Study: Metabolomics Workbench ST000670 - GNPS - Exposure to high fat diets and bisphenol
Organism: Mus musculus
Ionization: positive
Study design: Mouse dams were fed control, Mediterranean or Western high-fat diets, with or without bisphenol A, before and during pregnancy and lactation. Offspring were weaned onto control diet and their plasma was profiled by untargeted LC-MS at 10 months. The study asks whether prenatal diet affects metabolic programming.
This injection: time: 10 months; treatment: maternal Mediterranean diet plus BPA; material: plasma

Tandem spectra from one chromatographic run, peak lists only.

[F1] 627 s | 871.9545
intense, >30%	369.3521
moderate, 10-30%	688.6017 367.3379

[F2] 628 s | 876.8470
intense, >30%	577.5108 603.5258 576.5070 602.5229 578.5220 579.5253 575.5046 859.7673
moderate, 10-30%	601.5203 605.5416 604.5391
faint, <10%	873.9817 841.7563 263.2375

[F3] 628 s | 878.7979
intense, >30%	878.8004
moderate, 10-30%	578.5183 579.5233 577.5115 603.5258 576.5068 604.5293 602.5225 605.5339
faint, <10%	580.5298 581.5305 575.5032 861.7744 601.5176

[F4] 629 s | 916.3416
intense, >30%	916.3391 611.8798 612.8866
moderate, 10-30%	613.8922
faint, <10%	610.8732 912.7993 614.8940 913.3229

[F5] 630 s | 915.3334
intense, >30%	915.3364 905.7596 611.8817
moderate, 10-30%	610.8746 612.8870
faint, <10%	613.8922 609.8672

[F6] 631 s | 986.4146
intense, >30%	970.8817
moderate, 10-30%	986.4172
faint, <10%	102.1284 88.1136

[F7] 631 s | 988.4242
intense, >30%	988.4306 970.8840
moderate, 10-30%	986.4193 986.9030 88.1133
faint, <10%	906.7614 985.9036 641.5594

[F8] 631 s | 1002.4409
intense, >30%	988.4304 1002.4468 985.8231
moderate, 10-30%	653.5485 627.5342 703.5658 970.8782 679.5666
faint, <10%	986.4224 102.1284 681.5818 986.8984 906.7616 988.8355

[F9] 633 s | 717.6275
intense, >30%	371.3587 370.3553 717.6289 381.3518 372.3613 369.3508
moderate, 10-30%	702.6167
faint, <10%	396.3706 700.5969 395.3667 161.1319 147.1164

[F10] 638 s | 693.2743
intense, >30%	371.3593 370.3559 369.3517 372.3618
moderate, 10-30%	673.5901

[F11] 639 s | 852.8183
intense, >30%	579.5261 577.5191 578.5226 551.5037 553.5087 552.5059
moderate, 10-30%	850.7803

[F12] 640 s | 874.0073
intense, >30%	577.5181 381.3515
moderate, 10-30%	678.6144 575.5038 383.3677
faint, <10%	601.5126 786.5896 369.3494 297.2565 215.1824

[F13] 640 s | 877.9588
intense, >30%	604.5350 578.5186 577.5156 603.5312
moderate, 10-30%	576.5056 860.7764 579.5284 580.5338
faint, <10%	575.5024 874.9886 605.5480 265.2523 580.0920 606.5484

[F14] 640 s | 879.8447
intense, >30%	578.5213 579.5253 580.5287 604.5365 605.5406 606.5445 577.5161
moderate, 10-30%	603.5322
faint, <10%	862.7804 576.5027

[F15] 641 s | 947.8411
intense, >30%	88.1132
faint, <10%	89.1159 643.9349 644.9457

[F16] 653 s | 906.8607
intense, >30%	607.5582 606.5547 633.5738 605.5457 632.5702 578.5230 579.5264 604.5387
moderate, 10-30%	577.5154 589.5549 576.5074 631.5662 609.5713 608.5698

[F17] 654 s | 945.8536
intense, >30%	945.8592 919.8362
moderate, 10-30%	906.8358 606.5543 607.5567 633.5691 59.0627 605.5428 632.5669
faint, <10%	578.5236 604.5378 579.5251 620.5667 619.5640

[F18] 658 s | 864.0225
intense, >30%	564.5441 397.3832 563.5402
moderate, 10-30%	590.5590 744.6649 846.7987 566.5605 604.5380 565.5573
faint, <10%	589.5576 603.5367 369.3542 694.6468 562.5320

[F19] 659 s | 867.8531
intense, >30%	580.5383 579.5355

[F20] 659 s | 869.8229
intense, >30%	580.5383 869.8257 579.5355 867.8190 581.5412
moderate, 10-30%	582.5443

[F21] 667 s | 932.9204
intense, >30%	633.5800 603.5343 659.5968 577.5189
moderate, 10-30%	631.5658 605.5497 635.5974
faint, <10%	575.5031 915.8364

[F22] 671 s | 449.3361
intense, >30%	445.3677 59.0626 449.3390
moderate, 10-30%	417.3704
faint, <10%	307.2975 445.2782 399.3648 347.2455 445.2278 428.3857 427.3843 203.1122 203.1323 289.2756

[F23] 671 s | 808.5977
intense, >30%	383.3667 184.0726
moderate, 10-30%	682.6493
faint, <10%	749.5049 625.5174 805.9851 534.5376

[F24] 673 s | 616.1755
intense, >30%	478.3877 616.1742 429.3705
faint, <10%	557.1678 413.2648 599.4303

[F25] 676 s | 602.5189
intense, >30%	397.3821 591.5698
moderate, 10-30%	88.1121 602.5180
faint, <10%	287.2768 243.2122 257.2292 591.5118 591.4807

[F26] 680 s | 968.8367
intense, >30%	619.6002 916.8691 617.5869 671.5784
moderate, 10-30%	671.6315 899.8452 369.3519 601.5194 643.6001
faint, <10%	951.8790 589.5563 629.5494 669.6093 575.5065

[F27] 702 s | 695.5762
intense, >30%	695.5731
moderate, 10-30%	580.5366 515.4083
faint, <10%	329.2139 327.2287 532.4400 279.0898 532.3888 143.0161 328.2966 532.3201

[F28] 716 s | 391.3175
intense, >30%	149.0235
moderate, 10-30%	167.0337
faint, <10%	279.1583

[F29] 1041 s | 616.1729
intense, >30%	616.1765
moderate, 10-30%	557.1627
faint, <10%	599.4351 498.1501 102.1284 175.1331

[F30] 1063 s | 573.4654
intense, >30%	573.4649 59.0621
faint, <10%	471.1847 415.2725 487.9296

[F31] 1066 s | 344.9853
intense, >30%	262.9808 344.9848 199.0242 328.0810
moderate, 10-30%	104.9915 217.0354
faint, <10%	261.0299 156.9781 198.9904 302.9749 138.9661 243.0149 220.9705 303.0786

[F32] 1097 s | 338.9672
intense, >30%	292.9856 195.0172 338.9672 237.0272
moderate, 10-30%	274.9744 177.0067 335.0301 237.0645 279.0768
faint, <10%	208.9658 158.9953 177.0417 232.9668 250.9776
